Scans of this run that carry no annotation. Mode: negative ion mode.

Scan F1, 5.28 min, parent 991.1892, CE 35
[888.140, 100]
[343.287, 92]
[723.139, 91]
[573.670, 88]
[304.712, 71]
[136.107, 70]
[103.107, 58]
[112.120, 55]
[101.851, 45]

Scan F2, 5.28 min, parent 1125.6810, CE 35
[1080.678, 100]
[860.341, 38]
[649.503, 34]
[357.891, 34]
[734.610, 32]
[288.998, 31]
[1090.688, 30]
[736.785, 30]
[268.056, 29]
[130.017, 25]
[179.950, 25]
[123.144, 23]

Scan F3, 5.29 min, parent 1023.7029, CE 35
[933.672, 100]
[889.645, 81]
[977.697, 45]
[495.243, 40]
[871.635, 11]
[451.228, 11]
[368.192, 9]
[933.569, 8]
[480.256, 7]
[496.249, 7]
[944.011, 7]
[235.749, 6]
[353.371, 6]
[357.808, 6]
[386.420, 6]
[428.998, 6]
[955.521, 6]
[524.480, 6]
[456.236, 5]
[581.474, 5]
[262.792, 5]
[464.930, 5]
[318.869, 5]
[333.317, 5]
[216.995, 5]
[404.405, 5]
[243.276, 4]
[140.161, 4]

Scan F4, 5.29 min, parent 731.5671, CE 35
[685.438, 100]
[553.341, 88]
[463.290, 59]
[595.388, 53]
[731.571, 52]
[462.288, 40]
[408.963, 31]
[168.874, 29]
[375.434, 29]
[167.952, 25]
[350.743, 25]
[331.888, 24]
[347.156, 24]
[143.935, 24]

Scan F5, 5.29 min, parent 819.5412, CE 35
[766.242, 100]
[277.808, 95]
[425.211, 91]
[434.664, 83]
[426.226, 83]
[571.122, 79]
[491.087, 79]
[557.101, 77]
[316.880, 77]
[360.849, 72]
[182.840, 62]
[132.069, 54]
[123.986, 54]
[120.141, 51]
[115.065, 48]
[115.110, 48]
[121.049, 46]
[104.059, 43]

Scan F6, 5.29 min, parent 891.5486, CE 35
[158.974, 100]
[100.933, 87]
[115.920, 61]
[618.323, 16]
[465.273, 15]
[458.151, 13]
[139.972, 13]
[360.202, 12]
[293.017, 12]
[287.298, 11]
[298.994, 11]
[197.980, 11]
[252.038, 10]
[104.855, 10]
[137.935, 10]
[162.047, 10]
[115.923, 8]

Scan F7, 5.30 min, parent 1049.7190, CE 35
[959.687, 100]
[915.660, 66]
[495.243, 36]
[1003.715, 26]
[368.192, 8]
[897.647, 8]
[468.254, 7]
[800.257, 7]
[528.184, 7]
[1007.516, 6]
[451.228, 6]
[290.273, 6]
[937.345, 6]
[790.920, 6]
[829.604, 6]
[988.934, 6]
[389.858, 6]
[899.947, 6]
[210.161, 5]
[738.377, 5]
[260.779, 5]
[285.053, 5]
[244.788, 5]
[234.903, 5]
[235.861, 5]
[123.044, 4]

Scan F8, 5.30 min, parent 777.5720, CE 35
[731.565, 100]
[506.430, 30]
[488.419, 29]
[536.440, 16]
[617.523, 6]
[411.258, 5]
[168.113, 5]
[186.123, 4]
[130.086, 4]
[298.248, 3]

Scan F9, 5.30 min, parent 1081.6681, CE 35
[1045.689, 100]
[1001.664, 39]
[550.264, 7]
[691.342, 7]
[418.207, 6]
[1081.662, 6]
[432.223, 5]
[594.287, 4]
[203.081, 4]
[710.586, 4]
[824.627, 3]
[979.728, 3]
[215.081, 3]
[983.659, 3]
[739.512, 3]

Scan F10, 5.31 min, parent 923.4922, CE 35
[766.445, 100]
[830.189, 83]
[235.862, 76]
[288.805, 72]
[274.289, 71]
[274.273, 70]
[132.091, 64]
[132.101, 52]
[121.044, 50]

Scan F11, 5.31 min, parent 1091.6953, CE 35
[1045.687, 100]
[1001.664, 32]
[550.266, 7]
[715.044, 6]
[1008.667, 6]
[418.209, 6]
[502.340, 5]
[316.267, 5]
[390.211, 5]
[392.385, 5]
[222.174, 4]
[170.794, 4]

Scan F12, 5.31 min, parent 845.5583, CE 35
[112.985, 100]
[617.524, 26]
[599.312, 22]
[604.981, 21]
[421.343, 20]
[701.271, 20]
[648.830, 19]
[322.244, 19]
[198.193, 19]
[158.975, 19]
[394.976, 19]
[212.115, 18]
[226.165, 17]
[147.083, 16]
[140.984, 16]
[118.035, 12]
[95.053, 11]
[111.005, 11]
[93.998, 11]

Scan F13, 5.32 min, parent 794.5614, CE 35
[794.555, 100]
[758.584, 56]
[515.438, 22]
[533.449, 13]
[241.010, 12]
[543.546, 10]
[244.901, 10]
[247.048, 9]
[278.856, 8]
[272.029, 8]
[149.903, 7]
[93.966, 7]

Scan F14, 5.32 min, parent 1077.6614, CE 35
[1031.654, 100]
[554.238, 7]
[864.561, 6]
[902.600, 6]
[943.159, 5]
[306.083, 5]
[198.251, 4]
[239.051, 4]
[565.303, 4]
[180.816, 4]
[259.216, 4]
[130.061, 4]
[403.847, 4]
[200.249, 4]
[165.931, 3]

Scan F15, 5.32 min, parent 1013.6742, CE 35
[933.672, 100]
[889.647, 79]
[495.242, 47]
[977.700, 41]
[871.632, 15]
[739.997, 12]
[585.612, 12]
[313.279, 10]
[307.096, 10]
[168.807, 10]
[149.167, 9]
[120.101, 9]
[134.065, 8]
[121.898, 8]
[118.985, 7]
[125.977, 6]

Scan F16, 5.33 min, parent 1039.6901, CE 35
[959.687, 100]
[915.662, 88]
[495.244, 58]
[1003.712, 56]
[659.477, 25]
[292.908, 24]
[409.284, 23]
[561.838, 23]
[254.978, 21]
[170.793, 17]
[145.120, 15]
[130.035, 14]

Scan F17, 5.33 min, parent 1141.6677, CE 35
[1106.697, 100]
[1052.737, 81]
[1062.672, 30]
[683.861, 26]
[1096.752, 25]
[877.479, 24]
[1098.584, 24]
[210.878, 22]
[142.110, 20]
[160.902, 20]
[161.908, 18]
[157.978, 17]

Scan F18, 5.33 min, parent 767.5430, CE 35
[731.566, 100]
[767.542, 57]
[506.430, 32]
[488.419, 31]
[721.572, 12]
[536.441, 12]
[411.260, 6]
[168.113, 5]
[463.407, 4]
[186.123, 4]
[405.346, 4]
[130.086, 4]
[306.062, 3]
[248.035, 3]
[639.841, 3]

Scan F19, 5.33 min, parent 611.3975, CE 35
[611.396, 100]
[395.387, 61]
[537.255, 3]
[519.233, 2]
[165.945, 2]
[442.381, 2]
[150.076, 2]
[156.869, 2]
[226.796, 2]
[233.846, 2]

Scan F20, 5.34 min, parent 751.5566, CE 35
[705.552, 100]
[567.975, 40]
[187.904, 40]
[674.083, 39]
[194.773, 34]
[104.899, 34]
[333.415, 33]
[305.115, 32]
[175.921, 31]

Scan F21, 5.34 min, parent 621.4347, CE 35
[293.907, 100]
[248.842, 92]
[79.041, 85]
[197.814, 84]
[158.126, 82]
[113.042, 82]

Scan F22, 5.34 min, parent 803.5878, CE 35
[757.582, 100]
[514.436, 35]
[532.446, 27]
[562.457, 13]
[186.124, 7]
[168.113, 6]
[411.260, 5]
[692.167, 3]
[300.319, 3]
[264.873, 3]
[237.853, 3]

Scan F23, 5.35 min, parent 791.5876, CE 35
[745.582, 100]
[506.430, 31]
[488.420, 30]
[536.441, 17]
[168.113, 6]
[425.273, 5]
[130.086, 4]
[186.124, 4]
[405.347, 3]

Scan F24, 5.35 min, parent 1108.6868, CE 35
[1045.690, 100]
[1072.702, 51]
[1028.690, 34]
[525.690, 32]
[1086.963, 31]
[752.019, 30]
[512.699, 27]
[235.112, 27]
[187.166, 25]
[161.181, 25]
[240.803, 24]
[196.015, 22]
[112.896, 18]

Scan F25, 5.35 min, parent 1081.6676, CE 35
[1045.690, 100]
[1001.665, 35]
[691.345, 7]
[550.265, 7]
[432.222, 5]
[282.698, 5]
[933.213, 5]
[543.394, 4]
[309.284, 4]
[215.081, 4]
[277.311, 4]
[570.358, 4]
[104.882, 4]
[298.154, 4]
[433.702, 4]
[450.263, 4]
[347.974, 4]
[210.979, 3]
[260.903, 3]
[195.118, 3]

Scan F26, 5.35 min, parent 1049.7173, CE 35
[959.686, 100]
[915.663, 49]
[1003.718, 31]
[495.241, 27]
[516.580, 18]
[174.042, 15]
[143.052, 11]
[126.930, 11]

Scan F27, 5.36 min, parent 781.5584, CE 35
[746.585, 100]
[489.423, 32]
[507.433, 26]
[506.429, 16]
[488.418, 14]
[537.443, 9]
[168.113, 8]
[130.086, 8]
[536.440, 5]
[336.327, 5]
[186.123, 5]
[732.902, 4]
[583.778, 4]
[616.449, 4]
[405.345, 4]
[313.268, 3]
[438.248, 3]
[234.114, 3]
[218.913, 3]

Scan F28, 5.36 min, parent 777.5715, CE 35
[731.566, 100]
[488.420, 35]
[506.430, 27]
[617.523, 16]
[536.441, 11]
[411.258, 9]
[168.113, 8]
[130.086, 5]
[405.345, 3]
[298.248, 3]
[186.123, 3]

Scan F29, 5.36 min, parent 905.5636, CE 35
[158.974, 100]
[100.933, 88]
[115.920, 47]
[159.975, 17]
[101.933, 14]
[888.728, 10]
[284.771, 9]
[289.932, 9]
[625.141, 9]
[348.235, 9]
[412.952, 8]
[263.256, 8]
[116.920, 8]
[113.844, 5]
[100.954, 5]

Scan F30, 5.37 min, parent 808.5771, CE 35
[808.575, 100]
[506.430, 34]
[762.424, 32]
[435.000, 21]
[389.835, 21]
[514.080, 21]
[545.530, 20]
[349.845, 20]
[289.800, 20]
[491.473, 20]
[198.132, 17]
[118.958, 17]
[138.923, 14]
[108.071, 13]
[128.072, 13]

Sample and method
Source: Homo sapiens
Mass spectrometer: Obitrap ID-X Tribrid
Method: HILIC, negative ESI, metabolomics
Decomposition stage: Skeletonised
Time: 219 days post-mortem
Clinical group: deceased body donor
Material: tibial bone
Title: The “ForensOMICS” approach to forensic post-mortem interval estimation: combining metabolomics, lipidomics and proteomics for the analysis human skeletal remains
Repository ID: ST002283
